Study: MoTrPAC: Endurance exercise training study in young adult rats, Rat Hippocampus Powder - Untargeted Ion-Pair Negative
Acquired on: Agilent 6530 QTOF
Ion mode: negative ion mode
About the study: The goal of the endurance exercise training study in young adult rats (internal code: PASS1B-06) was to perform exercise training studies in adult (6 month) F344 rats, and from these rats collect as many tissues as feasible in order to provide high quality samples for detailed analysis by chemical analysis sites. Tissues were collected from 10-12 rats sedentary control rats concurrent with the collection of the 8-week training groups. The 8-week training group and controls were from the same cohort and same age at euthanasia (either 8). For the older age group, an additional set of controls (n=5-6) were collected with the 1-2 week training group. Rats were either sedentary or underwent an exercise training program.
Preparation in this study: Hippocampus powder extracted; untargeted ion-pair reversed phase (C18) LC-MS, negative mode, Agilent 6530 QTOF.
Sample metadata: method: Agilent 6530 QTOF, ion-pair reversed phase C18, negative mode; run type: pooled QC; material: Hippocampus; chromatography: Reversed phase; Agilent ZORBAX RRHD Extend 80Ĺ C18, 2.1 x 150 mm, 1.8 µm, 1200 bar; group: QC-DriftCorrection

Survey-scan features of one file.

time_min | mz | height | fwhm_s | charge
15.57 | 1037.678 | 2.8e3 | 4 | 1
15.57 | 909.559 | 2.4e3 | 6 | -
15.57 | 762.504 | 1.8e3 | 4 | -
15.57 | 883.542 | 1.8e3 | 7 | -
15.57 | 881.415 | 1.7e3 | 4 | -
15.57 | 793.458 | 1.6e3 | 6 | -
15.57 | 906.583 | 1.3e3 | 6 | -
15.57 | 968.522 | 1.3e3 | 6 | -
15.57 | 946.149 | 1.3e3 | 7 | -
15.57 | 925.540 | 1.2e3 | 7 | 1
15.57 | 643.143 | 1.2e3 | 8 | -
15.57 | 963.519 | 1.1e3 | 33 | -
15.57 | 736.401 | 1.1e3 | 8 | -
15.58 | 796.437 | 4.1e3 | 6 | 1
15.58 | 799.411 | 3.8e3 | 5 | 1
15.58 | 558.263 | 2.7e3 | 6 | 1
15.58 | 1040.657 | 2.1e3 | 6 | 1
15.58 | 640.169 | 1.8e3 | 6 | -
15.58 | 801.214 | 1.8e3 | 5 | -
15.58 | 782.568 | 1.6e3 | 7 | -
15.58 | 707.391 | 1.6e3 | 11 | -
15.58 | 541.327 | 1.6e3 | 11 | -
15.58 | 634.220 | 1.5e3 | 10 | -
15.58 | 886.193 | 1.2e3 | 6 | -
15.58 | 884.388 | 1.2e3 | 4 | -
15.58 | 971.173 | 1.1e3 | 8 | -
15.58 | 602.515 | 1.0e3 | 4 | -
15.58 | 339.206 | 9.4e2 | 9 | -
15.60 | 609.278 | 4.1e3 | 7 | 1
15.60 | 552.216 | 4.0e3 | 8 | 1
15.60 | 390.268 | 3.6e3 | 7 | 1
15.60 | 716.234 | 2.2e3 | 5 | -
15.60 | 971.865 | 1.5e3 | 6 | 1
15.60 | 522.268 | 1.1e3 | 8 | -
15.62 | 511.305 | 3.7e3 | 7 | 1
15.62 | 873.501 | 1.7e3 | 7 | 1
15.62 | 704.411 | 1.3e3 | 7 | -
15.62 | 939.523 | 1.2e3 | 18 | 1
15.62 | 650.368 | 1.1e3 | 23 | -
15.62 | 520.313 | 9.6e2 | 11 | -
15.63 | 788.522 | 4.6e3 | 5 | 1
15.63 | 575.374 | 1.9e3 | 18 | -
15.63 | 609.350 | 1.6e3 | 6 | -
15.63 | 130.944 | 1.4e3 | 16 | -
15.63 | 723.378 | 1.1e3 | 14 | -
15.63 | 983.650 | 1.0e3 | 5 | -
15.65 | 690.431 | 3.8e3 | 5 | 1
15.65 | 687.459 | 3.5e3 | 5 | -
15.65 | 629.282 | 2.8e3 | 9 | -
15.65 | 800.575 | 2.3e3 | 12 | 1
15.65 | 774.567 | 2.0e3 | 6 | 1
15.65 | 931.675 | 1.8e3 | 4 | -
15.65 | 957.632 | 1.7e3 | 6 | -
15.65 | 812.583 | 1.4e3 | 9 | 1
15.65 | 921.506 | 1.2e3 | 17 | 1
15.67 | 1142.120 | 4.3e3 | 7 | 1
15.67 | 925.606 | 4.0e3 | 5 | 1
15.67 | 764.523 | 3.3e3 | 5 | 1
15.67 | 947.587 | 3.2e3 | 6 | -
15.67 | 449.189 | 3.1e3 | 7 | -
15.67 | 1032.566 | 2.6e3 | 6 | 1
15.67 | 531.191 | 2.2e3 | 7 | -
15.67 | 528.217 | 2.2e3 | 8 | -
15.67 | 610.522 | 1.7e3 | 6 | -
15.67 | 667.432 | 1.7e3 | 8 | -
15.67 | 907.676 | 1.7e3 | 5 | -
15.67 | 595.323 | 1.5e3 | 6 | -
15.67 | 626.304 | 1.4e3 | 17 | -
15.67 | 241.217 | 1.2e3 | 7 | -
15.67 | 849.500 | 1.1e3 | 6 | -
15.67 | 402.298 | 1.1e3 | 20 | -
15.67 | 850.505 | 1.0e3 | 6 | -
15.67 | 567.440 | 9.9e2 | 5 | -
15.67 | 711.280 | 9.8e2 | 6 | -
15.67 | 607.245 | 9.6e2 | 13 | -
15.68 | 443.239 | 3.6e3 | 8 | -
15.68 | 663.458 | 3.2e3 | 6 | 1
15.68 | 666.432 | 2.2e3 | 5 | -
15.68 | 1117.546 | 2.0e3 | 5 | 1
15.68 | 525.241 | 1.9e3 | 5 | -
15.68 | 572.331 | 1.6e3 | 12 | 1
15.68 | 461.144 | 1.3e3 | 6 | -
15.68 | 883.667 | 1.2e3 | 7 | -
15.68 | 576.374 | 1.1e3 | 9 | -
15.68 | 732.618 | 1.1e3 | 30 | -
15.68 | 842.481 | 1.0e3 | 23 | 1
15.68 | 948.869 | 9.7e2 | 7 | -
15.70 | 567.342 | 3.7e3 | 9 | -
15.70 | 568.359 | 2.9e3 | 12 | 1
15.70 | 634.339 | 2.3e3 | 9 | 1
15.70 | 656.314 | 1.2e3 | 11 | -
15.70 | 748.437 | 9.8e2 | 4 | -
15.72 | 998.167 | 3.6e3 | 6 | 1
15.72 | 564.366 | 2.2e3 | 9 | -
15.72 | 472.005 | 1.3e3 | 16 | -
15.72 | 438.298 | 1.2e3 | 6 | -
15.72 | 896.491 | 1.1e3 | 44 | -
15.72 | 965.533 | 1.0e3 | 29 | -
15.73 | 626.349 | 2.0e3 | 8 | -
15.73 | 621.339 | 1.7e3 | 8 | -
15.73 | 655.470 | 1.1e3 | 4 | -
15.73 | 947.521 | 1.1e3 | 35 | -
15.73 | 920.547 | 1.0e3 | 19 | -
15.75 | 414.227 | 2.1e3 | 5 | -
15.75 | 631.471 | 1.4e3 | 5 | -
15.75 | 627.432 | 1.2e3 | 7 | 1
15.75 | 930.521 | 9.7e2 | 19 | -
15.77 | 480.309 | 4.3e3 | 6 | -
15.77 | 540.366 | 3.0e3 | 9 | 1
15.77 | 952.402 | 2.5e3 | 8 | 1
15.77 | 628.322 | 1.8e3 | 5 | -
15.77 | 923.526 | 1.6e3 | 18 | 1
15.77 | 231.943 | 1.5e3 | 20 | -
15.77 | 541.366 | 1.3e3 | 12 | -
15.77 | 112.986 | 1.2e3 | 14 | -
15.77 | 806.608 | 9.5e2 | 12 | -
15.78 | 543.342 | 4.4e3 | 9 | 1
15.78 | 805.439 | 3.6e3 | 6 | -
15.78 | 798.272 | 1.2e3 | 11 | -
15.78 | 556.342 | 1.1e3 | 7 | -
15.78 | 826.487 | 1.0e3 | 15 | -
15.78 | 883.251 | 9.9e2 | 10 | -
15.80 | 1010.239 | 2.4e3 | 8 | 1
15.80 | 772.448 | 1.1e3 | 5 | -
15.80 | 886.572 | 1.0e3 | 10 | -
15.80 | 267.233 | 9.5e2 | 7 | -
15.80 | 1096.220 | 9.5e2 | 5 | -
15.82 | 546.317 | 1.2e3 | 17 | -
15.83 | 415.307 | 3.1e3 | 7 | -
15.83 | 506.326 | 1.8e3 | 6 | -
15.83 | 465.319 | 1.3e3 | 9 | -
15.83 | 929.512 | 9.7e2 | 13 | -
15.85 | 566.384 | 2.2e3 | 10 | 1
15.85 | 931.524 | 1.6e3 | 22 | -
15.85 | 824.294 | 1.1e3 | 9 | -
15.85 | 903.492 | 9.9e2 | 8 | -
15.87 | 569.358 | 4.3e3 | 8 | 1
15.87 | 389.300 | 3.5e3 | 4 | 1
15.87 | 611.370 | 2.9e3 | 8 | -
15.87 | 739.311 | 1.1e3 | 7 | -
15.87 | 450.299 | 9.6e2 | 10 | -
15.87 | 491.324 | 9.5e2 | 60 | -
15.88 | 715.415 | 4.4e3 | 8 | 1
15.88 | 701.401 | 2.4e3 | 8 | 1
15.88 | 1032.368 | 2.0e3 | 10 | 1
15.88 | 610.371 | 2.0e3 | 16 | -
15.88 | 698.424 | 1.2e3 | 8 | -
15.88 | 877.506 | 1.1e3 | 9 | -
15.90 | 387.253 | 1.3e3 | 8 | -
15.90 | 878.502 | 1.1e3 | 9 | -
15.92 | 305.249 | 3.5e3 | 6 | 1
15.92 | 596.357 | 2.8e3 | 10 | -
15.92 | 712.439 | 1.9e3 | 11 | -
15.92 | 732.617 | 1.1e3 | 14 | -
15.92 | 496.302 | 1.0e3 | 10 | -
15.93 | 907.530 | 2.1e3 | 12 | -
15.93 | 390.227 | 1.6e3 | 5 | -
15.95 | 552.353 | 2.7e3 | 8 | 1
15.95 | 1075.153 | 2.7e3 | 7 | 1
15.95 | 1160.131 | 2.6e3 | 5 | 1
15.95 | 339.199 | 1.5e3 | 17 | -
15.95 | 912.488 | 9.6e2 | 39 | -
15.95 | 928.537 | 9.4e2 | 19 | -
15.97 | 990.175 | 4.2e3 | 5 | 1
15.97 | 1012.184 | 2.5e3 | 6 | -
15.97 | 574.333 | 1.8e3 | 8 | -
15.97 | 647.293 | 1.8e3 | 5 | -
15.97 | 644.317 | 1.7e3 | 6 | -
15.97 | 852.501 | 1.0e3 | 14 | -
15.98 | 1088.654 | 3.7e3 | 7 | 1
15.98 | 1173.628 | 2.4e3 | 4 | 1
15.98 | 562.355 | 2.0e3 | 9 | 1
15.98 | 283.265 | 1.3e3 | 16 | -
15.98 | 898.508 | 1.2e3 | 57 | -
15.98 | 729.294 | 9.4e2 | 5 | -
16.00 | 568.366 | 1.8e3 | 4 | -
16.00 | 834.336 | 1.3e3 | 11 | -
16.00 | 789.446 | 9.5e2 | 6 | -
16.02 | 752.334 | 3.1e3 | 10 | 1
16.02 | 1105.740 | 2.6e3 | 7 | 1
16.02 | 508.340 | 2.3e3 | 12 | 1
16.02 | 749.359 | 2.2e3 | 10 | 1
16.02 | 143.992 | 2.1e3 | 7 | -
16.02 | 611.526 | 1.9e3 | 5 | -
16.02 | 558.332 | 1.4e3 | 9 | -
16.02 | 1190.719 | 1.1e3 | 6 | 1
16.02 | 1182.199 | 1.0e3 | 17 | -
16.02 | 790.450 | 1.0e3 | 4 | -
16.03 | 949.539 | 1.2e3 | 30 | -
16.03 | 828.612 | 1.2e3 | 6 | -
16.03 | 974.591 | 1.0e3 | 16 | -
16.05 | 504.218 | 3.8e3 | 8 | 1
16.05 | 945.577 | 2.7e3 | 7 | -
16.05 | 501.243 | 2.6e3 | 10 | 1
16.05 | 506.327 | 2.3e3 | 8 | 1
16.05 | 437.146 | 1.6e3 | 7 | -
16.05 | 586.531 | 1.5e3 | 7 | -
16.05 | 510.166 | 1.2e3 | 9 | -
16.05 | 1033.532 | 1.1e3 | 7 | 1
16.05 | 592.170 | 1.0e3 | 9 | -
16.07 | 811.678 | 4.1e3 | 6 | 1
16.07 | 700.437 | 2.7e3 | 5 | -
16.07 | 1181.197 | 2.4e3 | 14 | -
16.07 | 697.461 | 2.1e3 | 6 | 1
16.07 | 507.191 | 1.9e3 | 9 | -
16.07 | 948.551 | 1.8e3 | 10 | -
16.07 | 1056.820 | 1.6e3 | 5 | 1
16.07 | 942.601 | 1.4e3 | 6 | 1
16.07 | 893.680 | 1.4e3 | 4 | 1
16.07 | 593.465 | 1.3e3 | 5 | -
16.07 | 1030.554 | 1.3e3 | 6 | 1
16.07 | 1051.518 | 1.2e3 | 16 | -
16.07 | 630.386 | 1.2e3 | 11 | -
16.07 | 589.195 | 1.2e3 | 9 | -
16.07 | 883.565 | 1.0e3 | 7 | -
16.07 | 703.411 | 9.8e2 | 6 | -
16.07 | 439.141 | 9.4e2 | 6 | -
16.08 | 586.220 | 2.6e3 | 7 | -
16.08 | 837.310 | 1.8e3 | 10 | 1
16.08 | 923.865 | 1.5e3 | 8 | 1
16.08 | 931.615 | 1.1e3 | 5 | -
16.08 | 922.289 | 1.1e3 | 12 | -
16.08 | 840.533 | 9.6e2 | 8 | -
16.10 | 425.188 | 2.5e3 | 9 | -
16.10 | 930.565 | 1.1e3 | 14 | -
16.10 | 506.420 | 1.0e3 | 6 | -
16.10 | 570.329 | 9.4e2 | 10 | -
16.12 | 608.394 | 3.8e3 | 10 | 1
16.12 | 1097.223 | 1.4e3 | 12 | -
16.12 | 781.322 | 1.3e3 | 8 | -
16.12 | 495.301 | 1.2e3 | 52 | -
16.12 | 576.377 | 9.8e2 | 20 | -
16.13 | 866.302 | 1.4e3 | 13 | -
16.13 | 799.536 | 1.1e3 | 7 | -
16.15 | 641.474 | 2.5e3 | 8 | 1
16.15 | 644.449 | 1.9e3 | 6 | -
16.15 | 696.348 | 1.4e3 | 13 | -
16.15 | 449.323 | 1.2e3 | 6 | -
16.15 | 609.486 | 1.2e3 | 4 | -
16.15 | 561.476 | 1.0e3 | 7 | -
16.15 | 669.455 | 9.9e2 | 14 | -
16.15 | 843.568 | 9.7e2 | 10 | -
16.15 | 846.538 | 9.7e2 | 8 | -
16.17 | 732.452 | 1.5e3 | 9 | -
16.17 | 863.710 | 1.3e3 | 6 | -
16.18 | 416.242 | 4.3e3 | 6 | -
16.18 | 527.258 | 2.9e3 | 9 | -
16.18 | 886.608 | 2.7e3 | 8 | 1
16.18 | 413.269 | 2.4e3 | 7 | 1
16.18 | 889.589 | 2.4e3 | 8 | 1
16.18 | 463.160 | 2.2e3 | 8 | 1
16.18 | 749.492 | 1.9e3 | 7 | 1
16.18 | 612.235 | 1.8e3 | 7 | 1
16.18 | 717.507 | 1.7e3 | 5 | -
16.18 | 755.446 | 1.5e3 | 5 | 1
16.18 | 720.479 | 1.4e3 | 5 | -
16.18 | 618.184 | 1.4e3 | 9 | -
16.18 | 854.629 | 1.3e3 | 7 | 1
16.18 | 830.627 | 1.1e3 | 7 | 1
16.18 | 971.595 | 1.1e3 | 8 | 1
16.20 | 889.723 | 3.8e3 | 6 | 1
16.20 | 752.467 | 3.2e3 | 7 | 1
16.20 | 611.544 | 2.9e3 | 9 | -
16.20 | 533.208 | 2.8e3 | 10 | 1
16.20 | 612.547 | 2.0e3 | 6 | -
16.20 | 615.210 | 1.9e3 | 8 | -
16.20 | 971.725 | 1.9e3 | 6 | 1
16.20 | 939.741 | 1.6e3 | 5 | -
16.20 | 536.182 | 1.6e3 | 8 | -
16.20 | 951.277 | 1.3e3 | 9 | -
16.20 | 645.490 | 1.3e3 | 7 | 1
16.20 | 694.238 | 9.7e2 | 6 | -
16.22 | 530.233 | 3.6e3 | 7 | 1
16.22 | 949.881 | 1.8e3 | 12 | 1
16.22 | 761.415 | 1.6e3 | 7 | -
16.22 | 609.261 | 1.5e3 | 10 | -
16.22 | 837.446 | 1.3e3 | 8 | -
16.22 | 700.188 | 1.1e3 | 7 | -
16.23 | 1026.198 | 1.8e3 | 7 | -
16.23 | 423.262 | 1.3e3 | 7 | -
16.27 | 656.832 | 3.8e3 | 62 | -
16.27 | 904.555 | 1.4e3 | 17 | -
16.27 | 631.298 | 9.7e2 | 7 | -
16.28 | 719.248 | 3.6e3 | 10 | 1
16.28 | 804.225 | 2.9e3 | 9 | 1
16.30 | 634.270 | 4.6e3 | 7 | 1
16.30 | 974.180 | 2.2e3 | 9 | 1
16.30 | 1144.134 | 2.2e3 | 7 | 1
16.30 | 401.899 | 2.1e3 | 58 | -
16.30 | 1059.156 | 2.0e3 | 5 | -
16.30 | 546.318 | 2.0e3 | 10 | 1
16.30 | 578.353 | 1.1e3 | 7 | -
16.30 | 1066.936 | 1.1e3 | 8 | -
16.32 | 889.203 | 2.9e3 | 8 | 1
16.32 | 1038.019 | 1.6e3 | 53 | -
16.32 | 418.301 | 1.3e3 | 6 | -
16.32 | 396.147 | 1.2e3 | 50 | -
16.32 | 112.986 | 1.1e3 | 17 | -
16.33 | 269.249 | 1.4e3 | 7 | -
16.33 | 435.287 | 1.3e3 | 5 | -
16.33 | 130.945 | 1.0e3 | 6 | -
16.35 | 566.383 | 1.0e3 | 12 | -
16.37 | 231.944 | 1.6e3 | 8 | -
16.38 | 569.357 | 1.5e3 | 14 | -
16.38 | 604.365 | 1.4e3 | 8 | -
16.38 | 899.519 | 1.1e3 | 10 | -
16.38 | 490.333 | 1.0e3 | 9 | -
16.38 | 1039.227 | 9.7e2 | 21 | -
16.38 | 629.449 | 9.5e2 | 8 | -
16.40 | 931.530 | 1.6e3 | 47 | -
16.40 | 445.368 | 1.3e3 | 12 | -
16.40 | 1060.004 | 1.1e3 | 4 | 2
16.40 | 888.562 | 9.8e2 | 25 | -
16.42 | 471.265 | 2.3e3 | 10 | -
16.42 | 444.316 | 2.2e3 | 7 | 1
16.42 | 889.521 | 2.0e3 | 15 | -
16.42 | 1049.013 | 1.5e3 | 7 | 2
16.42 | 900.593 | 1.1e3 | 19 | -
16.42 | 556.982 | 9.9e2 | 10 | -
16.43 | 486.876 | 2.1e3 | 22 | -
16.43 | 392.241 | 1.9e3 | 5 | -
16.43 | 859.511 | 1.1e3 | 19 | -
16.43 | 443.248 | 1.0e3 | 9 | -
16.43 | 481.123 | 9.5e2 | 15 | -
16.43 | 856.524 | 9.4e2 | 21 | -
16.45 | 307.265 | 4.6e3 | 8 | 1
16.45 | 913.580 | 1.9e3 | 9 | -
16.45 | 389.266 | 1.5e3 | 7 | -
16.47 | 886.567 | 1.4e3 | 28 | -
16.47 | 599.369 | 1.4e3 | 13 | -
16.47 | 467.286 | 1.2e3 | 9 | -
16.47 | 949.541 | 1.1e3 | 9 | -
16.47 | 596.390 | 1.0e3 | 10 | -
16.48 | 354.226 | 1.3e3 | 6 | -
16.48 | 932.526 | 1.0e3 | 9 | -
16.48 | 881.512 | 9.9e2 | 17 | -
16.50 | 269.249 | 2.4e3 | 7 | -
16.50 | 810.491 | 1.2e3 | 16 | -
16.50 | 882.513 | 1.1e3 | 17 | -
16.52 | 862.508 | 1.8e3 | 7 | -
16.52 | 390.311 | 1.5e3 | 8 | -
16.52 | 351.252 | 1.3e3 | 6 | -
16.52 | 890.527 | 1.1e3 | 14 | -
16.52 | 466.329 | 1.0e3 | 7 | -
16.52 | 852.505 | 9.9e2 | 24 | -
16.53 | 1115.500 | 3.4e3 | 7 | 2
16.53 | 1104.517 | 1.0e3 | 13 | 2
16.53 | 736.056 | 9.6e2 | 35 | -
16.55 | 1077.144 | 1.2e3 | 38 | -
16.55 | 1136.503 | 1.0e3 | 10 | 2
16.57 | 1083.025 | 3.7e3 | 11 | 2
16.57 | 1157.991 | 1.5e3 | 9 | 2
16.57 | 527.312 | 1.2e3 | 11 | -
16.57 | 1040.214 | 1.2e3 | 6 | 1
16.57 | 870.561 | 1.1e3 | 30 | -
16.58 | 1094.016 | 1.9e3 | 10 | 2
16.58 | 935.553 | 1.3e3 | 14 | -
16.58 | 763.592 | 1.1e3 | 9 | -
16.60 | 571.854 | 3.1e3 | 84 | -
16.60 | 826.491 | 1.7e3 | 35 | -
16.60 | 459.329 | 1.5e3 | 7 | -
16.60 | 748.486 | 1.1e3 | 15 | -
16.60 | 937.573 | 1.0e3 | 17 | -
16.60 | 1077.498 | 9.7e2 | 30 | -
16.60 | 749.491 | 9.5e2 | 9 | -
16.60 | 1075.017 | 9.5e2 | 10 | -
16.60 | 871.602 | 9.5e2 | 15 | -
16.62 | 878.559 | 1.2e3 | 18 | -
16.62 | 828.504 | 1.0e3 | 47 | -
16.63 | 852.503 | 1.4e3 | 7 | -
16.65 | 1189.444 | 1.1e3 | 25 | -
16.65 | 963.541 | 9.4e2 | 34 | -
16.67 | 822.591 | 4.1e3 | 6 | -
16.67 | 907.537 | 2.3e3 | 35 | -
16.67 | 571.372 | 1.4e3 | 13 | -
16.67 | 572.313 | 1.4e3 | 11 | -
16.67 | 835.511 | 1.3e3 | 8 | -
16.67 | 295.264 | 1.1e3 | 10 | -
16.67 | 892.542 | 1.1e3 | 36 | -
16.68 | 729.592 | 1.8e3 | 9 | -
16.68 | 492.321 | 1.3e3 | 32 | -
16.68 | 312.172 | 1.1e3 | 48 | -
16.70 | 873.572 | 1.1e3 | 12 | -
16.70 | 832.534 | 1.1e3 | 13 | -
16.70 | 1020.502 | 1.0e3 | 31 | -
16.72 | 417.323 | 3.1e3 | 7 | 1
16.72 | 880.525 | 1.4e3 | 19 | -
16.72 | 1161.476 | 1.1e3 | 21 | -
16.72 | 936.556 | 9.8e2 | 10 | -
16.73 | 1048.473 | 1.7e3 | 45 | -
16.73 | 763.584 | 1.4e3 | 14 | -
16.73 | 908.542 | 1.4e3 | 18 | -
16.73 | 337.237 | 1.1e3 | 9 | -
16.75 | 850.536 | 2.0e3 | 40 | -
16.75 | 867.589 | 1.4e3 | 18 | -
16.77 | 598.970 | 1.4e3 | 11 | -
16.77 | 651.080 | 1.1e3 | 9 | 3
16.78 | 614.354 | 4.4e3 | 6 | 1
16.78 | 551.360 | 3.6e3 | 7 | 1
16.78 | 544.281 | 2.4e3 | 52 | -
